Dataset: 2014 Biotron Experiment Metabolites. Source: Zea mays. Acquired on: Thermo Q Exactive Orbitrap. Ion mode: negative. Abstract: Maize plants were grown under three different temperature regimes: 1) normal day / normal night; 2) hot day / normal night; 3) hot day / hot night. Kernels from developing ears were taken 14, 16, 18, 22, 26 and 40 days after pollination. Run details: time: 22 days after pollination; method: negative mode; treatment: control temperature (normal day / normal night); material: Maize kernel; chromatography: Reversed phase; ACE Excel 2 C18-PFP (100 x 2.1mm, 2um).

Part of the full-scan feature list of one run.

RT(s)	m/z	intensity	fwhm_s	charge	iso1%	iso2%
4	118.0160	1.2e7	1	-	-	-
4	93.0204	3.5e6	1	-	-	-
4	117.0209	3.2e6	1	-	-	-
4	136.0266	3.0e6	1	-	-	-
4	108.0316	2.5e6	1	-	-	-
4	107.0363	2.3e6	1	-	-	-
4	135.0427	1.6e6	1	-	-	-
4	142.0160	1.5e6	1	-	-	-
4	111.0313	1.4e6	1	-	-	-
4	132.0318	1.4e6	1	-	-	-
4	94.0044	1.4e6	1	-	-	-
4	112.0154	1.4e6	1	-	-	-
4	106.0410	1.3e6	1	-	-	-
4	145.0271	1.2e6	1	-	-	-
4	90.0094	1.2e6	1	-	-	-
4	120.0317	1.1e6	1	-	-	-
4	131.0364	1.1e6	1	-	-	-
4	109.0157	9.8e5	1	-	-	-
4	150.0423	9.1e5	1	-	-	-
4	159.0424	8.9e5	1	-	-	-
4	135.0315	8.4e5	1	-	-	-
4	121.0157	7.4e5	1	-	-	-
4	134.0471	7.0e5	3	-	-	-
4	123.0315	6.4e5	1	-	-	-
4	108.0204	6.3e5	1	-	-	-
4	116.0255	6.2e5	1	-	-	-
4	133.0271	6.2e5	1	-	-	-
4	144.0316	6.1e5	1	-	-	-
4	120.0204	5.5e5	1	-	-	-
4	119.0364	5.2e5	1	-	-	-
4	122.0362	5.1e5	1	-	-	-
4	96.0200	5.0e5	1	-	-	-
4	110.0359	4.8e5	1	-	-	-
4	128.0104	4.7e5	1	-	-	-
4	122.0475	4.4e5	1	-	-	-
4	121.0519	4.4e5	1	-	-	-
5	116.9284	1.1e7	1	-	-	-
5	114.9342	5.2e5	2	-	-	-
5	102.9565	9.8e5	1	-	-	-
5	88.0035	6.6e5	3	-	-	-
5	132.8677	4.5e5	1	-	-	-
5	170.8707	4.5e5	2	-	-	-
5	190.9281	1.0e7	1	1	3	4
5	187.9286	7.9e6	2	1	10	2
5	146.9386	7.0e6	1	1	2	-
5	143.9389	4.6e6	1	1	9	2
5	184.9289	1.9e6	1	-	-	-
5	180.8994	1.7e6	1	-	-	-
5	308.8640	1.5e6	1	-	-	-
5	258.9157	1.4e6	2	-	-	-
5	140.9393	1.3e6	1	-	-	-
5	336.8588	1.1e6	1	-	-	-
5	136.9098	9.9e5	1	-	-	-
5	326.9025	7.5e5	2	-	-	-
5	255.9163	6.9e5	1	1	14	-
5	394.8905	5.6e5	1	-	-	-
5	185.9333	5.0e5	2	-	-	-
5	177.8998	5.0e5	2	1	18	33
5	182.8965	4.4e5	1	-	-	-
6	207.0509	7.9e5	10	1	8	-
6	161.0455	8.2e5	12	1	7	-
7	100.0036	8.3e5	12	1	4	-
7	112.9990	1.2e6	44	-	-	-
9	88.9875	3.9e6	3	-	-	-
9	174.9558	3.5e6	33	-	-	-
9	92.0249	9.8e5	9	-	-	-
10	91.0033	4.1e6	6	-	-	-
12	88.9875	6.1e6	4	-	-	-
12	87.0083	4.7e5	38	-	-	-
13	88.9875	6.6e6	1	-	-	-
16	91.0031	4.7e6	6	-	-	-
20	88.9875	7.2e6	7	-	-	-
20	91.0031	4.9e6	5	-	-	-
23	91.0031	4.9e6	2	-	-	-
24	242.9434	8.9e5	33	-	-	-
25	172.9370	5.2e5	34	-	-	-
28	112.9855	7.7e6	35	-	-	-
28	91.0031	5.5e6	13	-	-	-
29	198.9360	1.2e6	34	1	3	-
30	88.9875	7.8e6	9	-	-	-
30	248.9603	6.1e5	33	-	-	-
32	88.9875	7.5e6	2	-	-	-
33	164.9569	5.9e5	34	-	-	-
35	156.9752	8.7e5	29	1	4	-
35	96.9692	7.5e5	35	-	-	-
35	200.9652	1.2e6	30	-	-	-
35	116.9827	5.3e5	31	-	-	-
35	88.9875	8.5e6	6	1	2	1
35	110.9697	5.5e5	30	-	-	-
39	91.0031	5.2e6	4	-	-	-
39	170.8329	9.0e5	2	1	5	53
39	294.9532	6.8e5	4	1	13	13
39	168.8360	6.0e5	2	-	-	-
39	148.9494	6.8e5	4	1	3	43
40	226.9661	3.0e6	4	-	-	-
40	290.9478	6.4e5	3	1	15	15
40	130.9836	2.5e6	3	1	2	15
40	386.9393	1.6e6	2	1	37	33
40	156.9627	1.4e6	4	1	2	12
40	340.9461	9.8e5	3	1	30	26
